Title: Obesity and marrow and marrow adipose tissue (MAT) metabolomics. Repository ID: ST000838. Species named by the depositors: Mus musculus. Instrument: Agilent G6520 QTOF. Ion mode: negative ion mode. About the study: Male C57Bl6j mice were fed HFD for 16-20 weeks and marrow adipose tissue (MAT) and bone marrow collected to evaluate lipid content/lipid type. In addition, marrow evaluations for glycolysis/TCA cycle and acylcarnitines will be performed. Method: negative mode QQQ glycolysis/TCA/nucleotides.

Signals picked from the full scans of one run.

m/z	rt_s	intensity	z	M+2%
257.823	1126	2.2e3	-	-
517.285	1136	1.9e3	-	-
345.093	1140	4.6e3	-	-
268.904	1148	2.3e3	-	-
504.298	1150	2.2e3	-	-
255.826	1153	2.4e3	-	-
362.055	1159	6.6e3	1	-
134.896	1160	6.4e3	-	-
490.284	1160	2.1e3	-	-
499.284	1160	1.6e3	-	-
136.893	1162	2.8e3	-	-
347.091	1165	1.9e3	-	-
530.321	1172	2.3e3	-	-
335.905	1178	1.8e3	-	-
268.904	1181	2.4e3	1	-
446.238	1183	1.6e3	-	-
473.270	1184	1.9e3	-	-
347.092	1186	1.9e3	-	-
275.022	1198	3.6e3	-	-
490.288	1206	1.9e3	-	-
274.055	1210	3.3e3	-	-
309.105	1210	2.7e3	1	-
489.283	1211	8.4e3	1	18
470.261	1211	4.8e3	-	-
444.245	1211	3.6e3	-	-
529.296	1211	2.9e3	-	-
472.256	1211	2.4e3	-	-
505.285	1211	2.3e3	-	-
332.920	1211	2.1e3	-	-
316.067	1211	1.9e3	-	-
329.096	1211	1.7e3	-	-
503.281	1212	5.1e3	-	-
473.272	1212	2.0e3	-	-
515.290	1213	3.1e3	1	79
501.270	1213	3.0e3	-	-
530.323	1213	2.5e3	-	-
486.258	1213	1.9e3	-	-
502.267	1213	1.8e3	-	-
487.287	1214	1.5e4	1	-
461.273	1214	1.1e4	1	41
